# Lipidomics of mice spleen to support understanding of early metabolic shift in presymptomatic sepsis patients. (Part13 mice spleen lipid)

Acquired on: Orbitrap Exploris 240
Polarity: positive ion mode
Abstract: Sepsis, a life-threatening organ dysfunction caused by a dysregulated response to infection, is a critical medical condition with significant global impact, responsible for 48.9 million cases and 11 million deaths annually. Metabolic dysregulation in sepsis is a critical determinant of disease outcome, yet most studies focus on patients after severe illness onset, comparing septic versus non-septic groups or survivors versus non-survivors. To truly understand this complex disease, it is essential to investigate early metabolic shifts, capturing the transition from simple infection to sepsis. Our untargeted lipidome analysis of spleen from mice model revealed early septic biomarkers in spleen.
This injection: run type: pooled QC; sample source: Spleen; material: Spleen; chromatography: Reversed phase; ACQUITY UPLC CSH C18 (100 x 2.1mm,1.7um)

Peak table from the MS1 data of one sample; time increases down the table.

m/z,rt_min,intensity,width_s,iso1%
614.179,2.75,7.9e5,5,57
357.049,2.80,5.1e5,5,32
519.139,2.82,3.8e6,5,49
559.132,2.82,1.1e6,5,51
575.106,2.82,1.0e6,5,48
614.142,2.86,2.2e6,3,58
706.192,2.86,6.2e5,5,45
704.192,2.87,1.3e6,5,-
764.159,2.87,1.1e6,3,-
766.158,2.87,6.5e5,3,-
689.162,2.88,9.8e5,3,-
685.258,2.90,4.2e6,8,63
673.242,2.91,5.3e6,8,-
268.978,2.92,6.6e6,5,-
226.043,2.92,2.8e6,5,-
375.096,2.94,6.8e6,5,-
207.033,2.94,5.6e6,6,-
248.059,2.94,5.2e6,6,-
227.451,2.94,4.5e6,6,-
577.126,2.94,3.7e6,6,-
308.026,2.94,3.4e6,6,-
655.206,2.94,2.9e6,8,-
672.205,2.94,2.9e6,3,-
227.022,2.95,6.7e6,6,-
229.002,2.95,2.9e6,6,-
281.052,2.96,5.4e6,4,-
315.093,2.97,2.9e6,6,-
593.129,2.97,2.9e6,8,-
644.208,2.98,2.3e6,3,-
642.210,2.99,6.1e6,7,-
684.258,3.00,4.6e6,10,-
653.122,3.00,2.1e6,3,-
765.160,3.00,1.7e6,5,-
672.205,3.00,1.5e6,3,-
312.362,3.02,1.4e6,5,-
1015.421,3.02,6.7e5,3,-
588.418,3.04,2.7e6,3,34
579.106,3.04,2.5e6,4,59
515.329,3.04,2.1e6,3,31
597.117,3.04,2.0e6,5,-
642.174,3.04,1.4e6,5,-
385.117,3.04,1.1e6,3,-
443.267,3.04,9.2e5,3,-
704.191,3.06,1.7e6,3,72
582.103,3.06,5.4e5,3,-
618.139,3.07,1.3e6,4,-
854.210,3.07,7.5e5,3,81
732.223,3.07,7.4e5,5,-
761.256,3.07,7.0e5,3,-
643.175,3.08,8.7e5,5,-
659.983,3.08,7.4e5,4,-
778.212,3.09,1.7e6,5,60
653.125,3.09,1.6e6,5,46
716.193,3.09,9.0e5,4,-
717.195,3.09,6.9e5,3,-
688.162,3.10,6.9e6,5,56
671.135,3.10,5.1e6,4,63
744.224,3.10,1.1e6,3,68
464.131,3.10,6.3e5,10,-
834.275,3.10,6.2e5,5,71
559.131,3.11,9.9e5,5,39
637.468,3.11,8.6e5,3,86
575.106,3.11,7.2e5,3,40
582.207,3.12,1.4e6,6,49
792.191,3.12,1.2e6,3,72
821.223,3.12,9.8e5,3,-
820.221,3.12,9.4e5,3,-
729.122,3.13,1.3e6,4,53
764.159,3.14,6.1e6,3,65
615.456,3.14,6.3e5,5,50
994.491,3.14,5.5e5,3,87
999.445,3.14,5.2e5,3,-
760.647,3.15,8.9e5,4,-
371.241,3.15,7.7e5,5,-
427.290,3.15,5.6e5,5,-
557.443,3.16,5.7e6,3,78
739.606,3.16,5.5e6,3,44
443.268,3.16,4.0e6,6,23
741.641,3.16,3.5e6,5,-
763.566,3.16,3.2e6,5,48
769.575,3.16,3.0e6,4,43
746.596,3.16,2.5e6,5,-
770.535,3.16,2.4e6,3,50
840.158,3.16,2.2e6,3,76
736.597,3.16,2.0e6,3,109
818.566,3.16,1.6e6,3,50
791.548,3.16,1.6e6,3,48
741.581,3.16,1.5e6,4,43
397.271,3.16,1.4e6,4,-
785.599,3.16,8.4e5,3,44
853.538,3.16,6.9e5,5,57
768.579,3.16,6.8e5,3,-
762.570,3.16,5.9e5,5,-
370.368,3.16,5.3e5,3,-
376.343,3.16,4.9e5,3,-
359.316,3.17,2.8e6,4,24
341.305,3.17,2.2e6,4,25
503.328,3.17,4.9e5,3,-
373.081,3.18,1.9e6,6,30
357.049,3.18,1.7e6,5,36
